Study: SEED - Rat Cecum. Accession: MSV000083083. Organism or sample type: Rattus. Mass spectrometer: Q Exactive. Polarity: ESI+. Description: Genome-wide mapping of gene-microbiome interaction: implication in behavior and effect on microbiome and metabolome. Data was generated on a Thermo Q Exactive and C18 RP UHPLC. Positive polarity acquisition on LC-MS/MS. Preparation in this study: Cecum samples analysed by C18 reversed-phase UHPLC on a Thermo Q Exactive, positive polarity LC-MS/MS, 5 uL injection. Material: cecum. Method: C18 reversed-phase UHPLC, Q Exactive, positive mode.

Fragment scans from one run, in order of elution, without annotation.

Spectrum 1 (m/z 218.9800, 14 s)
up to 5% at m/z 84.0807, 84.9596, 130.0860, 134.9987, 153.0091, 159.0504, 162.9935, 172.9777, 177.0610, 182.9622, 191.9891, 201.9738.
5 to 20% at m/z 190.9883, 200.9726.
over 50% at m/z 218.9834.

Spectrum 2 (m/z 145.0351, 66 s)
5 to 20% at m/z 97.0076, 121.9657.
20 to 50% at m/z 84.9597.
over 50% at m/z 122.0191.

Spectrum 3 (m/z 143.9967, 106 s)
5 to 20% at m/z 97.0074, 102.9702, 120.9809, 121.9667.
20 to 50% at m/z 120.0235, 122.0192.
over 50% at m/z 84.9597.

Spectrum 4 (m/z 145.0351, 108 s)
5 to 20% at m/z 84.9597, 97.0076, 121.9659.
over 50% at m/z 122.0191.

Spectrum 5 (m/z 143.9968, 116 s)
5 to 20% at m/z 97.0074, 102.9701, 121.9663.
20 to 50% at m/z 120.0235, 122.0191.
over 50% at m/z 84.9597.

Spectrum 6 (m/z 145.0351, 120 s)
5 to 20% at m/z 84.9597, 97.0075, 121.9660.
over 50% at m/z 122.0191.

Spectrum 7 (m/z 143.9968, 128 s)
5 to 20% at m/z 102.9701, 121.9659.
20 to 50% at m/z 97.0076.
over 50% at m/z 84.9597, 120.0234, 122.0189.

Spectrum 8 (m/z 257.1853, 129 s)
up to 5% at m/z 65.0982, 155.1517, 171.9678.
5 to 20% at m/z 201.8304.
20 to 50% at m/z 140.0680.
over 50% at m/z 257.1855.

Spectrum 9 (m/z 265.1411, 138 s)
up to 5% at m/z 58.2734.
5 to 20% at m/z 61.5892, 69.8647, 84.0812, 134.2649, 176.6902, 199.7060.
over 50% at m/z 265.1395.

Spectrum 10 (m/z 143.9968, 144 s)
up to 5% at m/z 102.0129.
5 to 20% at m/z 97.0076, 102.9701, 121.9661.
over 50% at m/z 84.9597, 120.0235, 122.0191.

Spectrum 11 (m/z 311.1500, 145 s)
20 to 50% at m/z 101.0598, 120.9778, 153.8218, 169.0501.
over 50% at m/z 211.1427.

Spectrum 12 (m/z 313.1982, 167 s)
5 to 20% at m/z 172.1078, 248.9008, 276.2217.
over 50% at m/z 313.1959.

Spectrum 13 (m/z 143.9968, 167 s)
5 to 20% at m/z 78.9974, 102.0132, 102.9701.
20 to 50% at m/z 97.0076, 121.9659.
over 50% at m/z 84.9598, 120.0235, 122.0192.

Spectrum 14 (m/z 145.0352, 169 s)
up to 5% at m/z 104.0082, 117.0697.
5 to 20% at m/z 84.9597, 97.0075.
20 to 50% at m/z 121.9660.
over 50% at m/z 122.0191.

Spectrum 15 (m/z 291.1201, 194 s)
up to 5% at m/z 90.1256.
5 to 20% at m/z 71.9800, 81.0697, 94.0917, 126.0908, 273.1110.
over 50% at m/z 291.1183.

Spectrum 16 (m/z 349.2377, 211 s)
5 to 20% at m/z 81.0701, 93.0698, 95.0856, 101.0599, 105.0698, 107.0855, 121.1013, 133.1004, 135.0804, 147.1167, 159.1163, 171.1168, 230.1539, 295.2050, 313.2173, 315.1742, 336.0347.
over 50% at m/z 349.2411.

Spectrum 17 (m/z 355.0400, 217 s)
up to 5% at m/z 66.0122, 74.9162, 303.1523, 340.1814.
20 to 50% at m/z 239.1182.
over 50% at m/z 355.0445.

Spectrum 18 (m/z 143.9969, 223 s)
up to 5% at m/z 78.9972.
5 to 20% at m/z 62.9295, 102.9703, 103.9556.
20 to 50% at m/z 97.0076, 121.9662.
over 50% at m/z 84.9598, 120.0236, 122.0192.

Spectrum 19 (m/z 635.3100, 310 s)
5 to 20% at m/z 54.9933, 77.9930, 81.9012, 158.0589, 277.1303, 331.1290.
20 to 50% at m/z 367.1544.
over 50% at m/z 349.1427.

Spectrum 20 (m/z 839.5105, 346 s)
up to 5% at m/z 128.9649, 410.8541, 424.6766, 447.2187, 506.9299, 516.9443.
5 to 20% at m/z 409.1822, 412.2009, 427.1946, 430.2129.
over 50% at m/z 411.1976, 429.2083.

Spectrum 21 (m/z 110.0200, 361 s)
up to 5% at m/z 86.0064.
5 to 20% at m/z 67.0546, 77.9990, 96.0093.
over 50% at m/z 87.0041.

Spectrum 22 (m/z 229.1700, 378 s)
up to 5% at m/z 154.9325, 155.0088, 175.8688, 181.0081, 189.1309, 190.1751.
over 50% at m/z 229.1703.

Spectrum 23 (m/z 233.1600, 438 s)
20 to 50% at m/z 128.9599, 162.1277.
over 50% at m/z 148.1119, 174.1281.

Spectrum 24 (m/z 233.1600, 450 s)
20 to 50% at m/z 50.0321, 162.1282, 219.8264.
over 50% at m/z 148.1116, 168.9461, 174.1279.

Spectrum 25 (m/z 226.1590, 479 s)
up to 5% at m/z 56.0024, 83.0857.
5 to 20% at m/z 91.0545.
20 to 50% at m/z 90.9765.
over 50% at m/z 226.1592.

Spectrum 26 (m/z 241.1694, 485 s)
up to 5% at m/z 111.9354.
over 50% at m/z 241.1700.

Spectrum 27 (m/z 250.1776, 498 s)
5 to 20% at m/z 105.9090.
over 50% at m/z 250.1787.

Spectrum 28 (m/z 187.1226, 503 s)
up to 5% at m/z 122.9640, 172.0987.
5 to 20% at m/z 88.0215.
over 50% at m/z 187.1224.

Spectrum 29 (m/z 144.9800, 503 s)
5 to 20% at m/z 103.9555, 144.9821.
20 to 50% at m/z 62.9294.
over 50% at m/z 121.9660.

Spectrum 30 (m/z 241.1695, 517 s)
up to 5% at m/z 52.9867.
over 50% at m/z 241.1699.

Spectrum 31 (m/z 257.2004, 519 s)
up to 5% at m/z 87.9772, 88.0534.
5 to 20% at m/z 173.9884.
over 50% at m/z 257.2008.

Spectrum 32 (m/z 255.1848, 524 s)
up to 5% at m/z 52.9588, 102.1279.
over 50% at m/z 255.1857.

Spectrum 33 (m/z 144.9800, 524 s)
5 to 20% at m/z 62.9294, 103.9554.
over 50% at m/z 121.9660.

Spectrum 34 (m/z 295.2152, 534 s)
5 to 20% at m/z 107.8478, 116.9681.
20 to 50% at m/z 87.9771, 231.8987.
over 50% at m/z 295.2168.

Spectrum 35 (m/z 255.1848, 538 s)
up to 5% at m/z 54.9500, 113.9632, 181.0937, 248.2076.
over 50% at m/z 255.1854.

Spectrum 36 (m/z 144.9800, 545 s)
5 to 20% at m/z 62.9294, 103.9554.
over 50% at m/z 121.9660.

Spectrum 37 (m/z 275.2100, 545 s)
5 to 20% at m/z 75.0614, 195.9056, 224.8501.
over 50% at m/z 275.2112.

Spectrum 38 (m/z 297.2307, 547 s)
5 to 20% at m/z 96.9217, 106.0307, 233.8992.
over 50% at m/z 297.2314.

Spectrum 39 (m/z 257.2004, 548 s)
up to 5% at m/z 173.9883, 199.1232, 216.1687.
over 50% at m/z 257.2010.

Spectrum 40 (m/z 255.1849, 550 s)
up to 5% at m/z 52.9523, 64.0470, 113.0106.
over 50% at m/z 255.1852.

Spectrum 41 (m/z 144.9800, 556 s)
5 to 20% at m/z 62.9294, 103.9555, 144.9821.
over 50% at m/z 121.9660.

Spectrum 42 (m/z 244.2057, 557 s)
up to 5% at m/z 50.9118, 55.9645.
5 to 20% at m/z 179.0905.
over 50% at m/z 244.2075.

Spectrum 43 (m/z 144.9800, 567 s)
5 to 20% at m/z 62.9294, 103.9554.
over 50% at m/z 121.9660.

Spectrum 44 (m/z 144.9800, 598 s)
5 to 20% at m/z 62.9294, 103.9554, 144.9820.
over 50% at m/z 121.9660.

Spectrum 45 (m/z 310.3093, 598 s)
up to 5% at m/z 50.0178, 69.0681, 75.0158, 209.2135, 215.0662, 274.9727, 304.1147.
5 to 20% at m/z 160.9655, 245.9852, 264.9887.
20 to 50% at m/z 246.9760.
over 50% at m/z 310.3083.

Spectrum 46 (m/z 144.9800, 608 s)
up to 5% at m/z 144.9821.
5 to 20% at m/z 103.9553.
20 to 50% at m/z 62.9294.
over 50% at m/z 121.9660.

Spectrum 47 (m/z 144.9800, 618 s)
5 to 20% at m/z 62.9294, 103.9555, 120.9650.
over 50% at m/z 121.9661.

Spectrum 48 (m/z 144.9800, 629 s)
5 to 20% at m/z 103.9552.
20 to 50% at m/z 62.9294.
over 50% at m/z 121.9660.

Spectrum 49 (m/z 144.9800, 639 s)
5 to 20% at m/z 103.9555.
20 to 50% at m/z 62.9294.
over 50% at m/z 121.9660.

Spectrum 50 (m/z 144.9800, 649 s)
5 to 20% at m/z 103.9556.
20 to 50% at m/z 62.9294.
over 50% at m/z 121.9660.

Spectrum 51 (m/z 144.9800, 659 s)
5 to 20% at m/z 62.9294, 103.9554.
over 50% at m/z 121.9660.

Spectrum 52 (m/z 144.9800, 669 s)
5 to 20% at m/z 62.9295, 103.9553.
over 50% at m/z 121.9660.

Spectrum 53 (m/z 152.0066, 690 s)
5 to 20% at m/z 89.0020, 100.0140, 138.9795.
20 to 50% at m/z 97.0094.
over 50% at m/z 88.0042.

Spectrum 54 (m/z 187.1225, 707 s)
up to 5% at m/z 88.0214, 122.9641, 144.0801, 146.0962, 147.0523, 147.0908, 160.0860, 171.1040, 172.0988.
over 50% at m/z 187.1223.
